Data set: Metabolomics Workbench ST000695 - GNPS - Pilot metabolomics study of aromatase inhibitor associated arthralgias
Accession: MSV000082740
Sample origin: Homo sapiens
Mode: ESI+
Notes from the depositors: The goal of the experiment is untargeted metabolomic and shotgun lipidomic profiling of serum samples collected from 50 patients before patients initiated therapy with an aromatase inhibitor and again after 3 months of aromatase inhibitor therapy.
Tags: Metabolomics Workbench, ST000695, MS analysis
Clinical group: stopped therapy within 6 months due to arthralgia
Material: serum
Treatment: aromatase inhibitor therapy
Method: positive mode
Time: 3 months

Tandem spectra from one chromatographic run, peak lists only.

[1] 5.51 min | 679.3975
peak_mz	I [%]
59.0625	61
184.0742	100
185.0763	17
186.0739	9
621.3477	47

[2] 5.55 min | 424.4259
peak_mz	I [%]
59.0625	100
133.0869	8
149.0247	9
162.9490	9
195.0334	8
230.2475	11
239.1502	19
261.1447	5
355.2529	12
364.1626	6
364.2567	40
364.7621	9
407.2805	6
407.3478	17

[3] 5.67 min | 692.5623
peak_mz	I [%]
184.0730	24
185.0753	11
186.0749	5
187.0833	1
551.5012	1
674.5433	1
692.5686	100

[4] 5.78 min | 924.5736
peak_mz	I [%]
184.0731	10
730.5386	100
924.5612	24

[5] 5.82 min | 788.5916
peak_mz	I [%]
184.0732	16
730.5364	100
788.6001	49

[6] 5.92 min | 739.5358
peak_mz	I [%]
59.0633	4
184.0720	7
185.0708	1
185.0817	1
556.5208	5
598.4948	10
680.4688	1
680.4987	2
703.5809	6
704.5729	4
704.6041	5
722.5580	4
739.5269	100

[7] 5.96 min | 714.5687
peak_mz	I [%]
184.0728	25
502.4942	3
542.4920	18
573.4683	6
666.4830	40
703.5717	100
714.5584	18

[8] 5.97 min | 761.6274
peak_mz	I [%]
184.0725	25
703.5732	100
761.6232	14

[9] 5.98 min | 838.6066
peak_mz	I [%]
184.0729	11
780.5535	100
838.6030	15

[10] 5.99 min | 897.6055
peak_mz	I [%]
184.0730	17
703.5745	100
897.6014	17

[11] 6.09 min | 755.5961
peak_mz	I [%]
184.0739	99
185.0730	6
502.3307	18
566.5147	5
566.5320	8
696.4874	8
705.5770	4
706.5521	5
725.5646	4
726.5654	7
727.5754	8
728.4980	4
738.5477	10
755.5995	100

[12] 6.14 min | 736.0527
peak_mz	I [%]
184.0714	28
463.2999	6
502.5022	25
520.5089	13
521.5237	25
529.5068	19
552.5375	100
676.5179	36
706.5212	69

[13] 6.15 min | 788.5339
peak_mz	I [%]
184.0737	43
185.0791	4
502.3210	2
599.5200	2
647.5077	7
728.5215	10
728.5845	2
729.5835	9
730.5264	8
730.5928	100

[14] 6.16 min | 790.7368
peak_mz	I [%]
184.0731	27
369.3511	100
404.3880	41
607.4647	6
649.5162	13
731.4731	4
732.5515	24
756.5516	5
757.5519	5
780.5491	7
781.5532	5
782.5749	13
783.5664	4
790.7401	4

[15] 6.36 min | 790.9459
peak_mz	I [%]
184.0731	20
758.5654	13
782.5672	100

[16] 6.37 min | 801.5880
peak_mz	I [%]
184.0732	100
185.0751	15
219.1729	64
478.3340	20
502.3260	9
526.3329	34
673.4277	13
758.5725	31
759.5779	8
761.4227	8
782.5526	14
782.5887	27
783.5848	17
784.5406	7

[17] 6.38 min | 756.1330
peak_mz	I [%]
125.0005	2
184.0734	100
185.0751	2
734.5897	3
735.5540	5
735.6037	2

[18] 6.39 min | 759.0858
peak_mz	I [%]
86.0979	4
125.0006	9
184.0734	100
185.0758	4
496.3392	3
756.1354	5

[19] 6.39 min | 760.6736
peak_mz	I [%]
86.0980	3
125.0006	5
184.0736	100
185.0767	56
186.0786	28
758.1375	10

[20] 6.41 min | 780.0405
peak_mz	I [%]
184.0737	54
185.0760	6
758.5698	75
759.5735	100
760.5743	40

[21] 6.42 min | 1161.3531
peak_mz	I [%]
184.0739	10
758.5693	86
759.5717	14
780.5525	13
781.5551	10
782.5658	100
783.5742	6
804.5491	7
805.5589	5
806.5687	17
1161.3466	13

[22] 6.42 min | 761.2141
peak_mz	I [%]
86.0979	2
125.0000	3
184.0737	100
185.0763	27
186.0779	13
758.1355	2

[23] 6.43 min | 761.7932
peak_mz	I [%]
124.9998	2
184.0737	100
185.0764	46
186.0779	35
187.0797	5
759.1291	4

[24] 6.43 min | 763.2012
peak_mz	I [%]
87.1015	4
124.9998	4
184.0732	100
185.0762	60
186.0783	59
187.0835	23
188.0805	4
582.5350	4
761.5807	13

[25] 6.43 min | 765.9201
peak_mz	I [%]
184.0732	32
579.5330	35
580.5416	39
623.5123	7
624.5044	100
625.5161	4
732.5500	14
748.5294	4
754.5776	8
755.6072	4
756.5447	8
756.5569	6
758.5549	19
759.6129	9

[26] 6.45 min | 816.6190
peak_mz	I [%]
184.0737	14
758.5696	100
816.6187	16

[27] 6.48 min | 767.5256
peak_mz	I [%]
184.0735	24
626.5200	3
758.5674	100
759.5715	65

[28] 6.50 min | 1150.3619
peak_mz	I [%]
184.0732	9
758.5681	100
759.5710	24
760.5742	6
782.5673	11
783.5707	10
784.5815	45
785.5854	2

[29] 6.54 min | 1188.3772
peak_mz	I [%]
184.0735	14
758.5656	23
759.5714	13
782.5721	9
783.5728	11
784.5820	100
785.5871	18
806.5634	6
807.5710	5
808.5834	67
809.5880	31
810.5877	9
834.5928	6
1188.3605	11

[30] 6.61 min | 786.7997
peak_mz	I [%]
86.0979	2
125.0001	4
184.0732	100
185.0764	53
186.0780	24
784.0624	12

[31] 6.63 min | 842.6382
peak_mz	I [%]
184.0738	11
784.5841	100
842.6368	14

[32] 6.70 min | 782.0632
peak_mz	I [%]
184.0728	100
185.0746	4
598.4922	6
722.4738	8
731.5922	6
735.5705	5
758.5793	6
759.5721	14
760.5807	22
761.5757	9
766.5828	3
772.5833	11
773.5727	7
782.0570	6

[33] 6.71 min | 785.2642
peak_mz	I [%]
124.9998	4
184.0730	100
185.0761	11
783.0676	3

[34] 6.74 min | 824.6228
peak_mz	I [%]
184.0737	17
766.5748	100
824.6131	54

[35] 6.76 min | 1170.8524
peak_mz	I [%]
184.0733	25
731.6001	26
734.5692	12
742.5751	15
758.5782	14
766.5679	19
768.5850	30
772.5855	58
773.5849	29
784.5834	97
785.5833	46
792.5942	17
810.5958	16
1170.8453	100

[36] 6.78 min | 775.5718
peak_mz	I [%]
184.0729	100
185.0767	29
186.0777	19
385.2736	70
386.2768	93
390.2769	38
391.2799	32
509.2858	8
634.5263	41
759.5767	4
760.5856	34
761.5895	24
772.5845	29
773.5862	25

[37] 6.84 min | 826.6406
peak_mz	I [%]
184.0730	13
768.5871	100
826.6402	22

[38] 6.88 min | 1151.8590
peak_mz	I [%]
184.0738	13
599.4993	3
723.4926	8
724.4955	4
745.5958	3
760.5859	100
761.5906	53
762.6029	6
782.5659	97
783.5720	44
783.6506	3
784.5806	8
785.5953	2
1151.8635	69

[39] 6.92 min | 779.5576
peak_mz	I [%]
184.0733	7
388.2902	1
478.3295	5
491.3131	1
504.3494	7
577.5200	3
596.5391	4
638.5522	3
651.4449	3
720.5306	7
739.4531	1
760.5891	15
761.5911	6
779.5598	100

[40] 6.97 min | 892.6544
peak_mz	I [%]
184.0728	11
834.5984	100
892.6524	16

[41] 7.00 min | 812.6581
peak_mz	I [%]
124.9999	3
184.0732	100
185.0764	42
186.0777	15
809.9915	9

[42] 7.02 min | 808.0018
peak_mz	I [%]
184.0736	53
185.0762	5
786.6015	92
787.6044	100
788.6063	20

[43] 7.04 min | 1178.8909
peak_mz	I [%]
184.0727	9
760.5811	26
761.5908	13
784.5829	4
786.5978	100
787.6011	20
788.6028	3
810.5986	26
811.6024	14
1178.8755	4

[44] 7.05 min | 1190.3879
peak_mz	I [%]
184.0725	9
749.5107	5
760.5837	10
772.6030	3
774.5968	7
784.5731	3
786.5972	100
787.6019	17
788.6089	4
808.5797	77
809.5845	8
810.5952	20
811.6052	5
1190.3816	37

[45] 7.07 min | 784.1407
peak_mz	I [%]
125.0006	3
184.0732	100
185.0763	4
761.5885	5
762.5844	7
763.5872	5

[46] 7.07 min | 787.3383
peak_mz	I [%]
86.0978	3
125.0002	7
184.0728	100
185.0758	21
785.0751	6

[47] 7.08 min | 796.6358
peak_mz	I [%]
184.0735	100
185.0756	7
186.0779	3
655.5539	5
786.5981	37
787.6021	84
788.6064	77
789.6055	25
794.0607	3

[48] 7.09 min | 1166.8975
peak_mz	I [%]
184.0724	10
760.5820	42
761.5844	20
786.5966	100
787.5992	49
788.6119	5

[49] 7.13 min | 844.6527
peak_mz	I [%]
184.0736	10
786.5992	100
844.6528	16

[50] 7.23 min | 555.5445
peak_mz	I [%]
264.2688	13
265.2714	32
266.2745	26
267.2757	9
283.2795	6
284.2901	3
517.5135	2
519.5214	10
535.5310	8
537.5356	100
555.5471	17

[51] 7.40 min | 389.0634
peak_mz	I [%]
116.9689	26
134.9791	4
195.0363	100
329.0102	3
371.0559	18
389.0681	5

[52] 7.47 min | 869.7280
peak_mz	I [%]
184.0732	15
811.5960	4
811.6669	100
869.7163	14

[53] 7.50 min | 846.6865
peak_mz	I [%]
184.0733	10
788.6138	100

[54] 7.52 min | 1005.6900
peak_mz	I [%]
184.0729	11
811.6657	100
1005.6921	20

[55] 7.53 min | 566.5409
peak_mz	I [%]
224.2364	2
236.2373	21
252.2695	3
254.2457	2
264.2678	31
282.2798	5
518.5251	3
530.5311	7
548.5367	100

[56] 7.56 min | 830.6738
peak_mz	I [%]
184.0730	12
772.6198	100
830.6644	41

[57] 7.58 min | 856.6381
peak_mz	I [%]
184.0735	12
796.6328	1
797.6224	1
798.6314	23
853.8884	1
856.6429	100

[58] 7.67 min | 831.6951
peak_mz	I [%]
184.0733	31
773.6496	75
831.6935	100

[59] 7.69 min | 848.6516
peak_mz	I [%]
184.0734	13
789.6166	2
790.6206	14
848.6534	100

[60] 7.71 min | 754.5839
peak_mz	I [%]
95.0825	3
121.1018	3
294.3168	5
307.2939	5
332.2946	3
363.2870	100
392.2877	50
418.3055	4
466.3324	3
486.2989	3
613.5510	38
613.5779	6
695.5216	3
736.5793	4
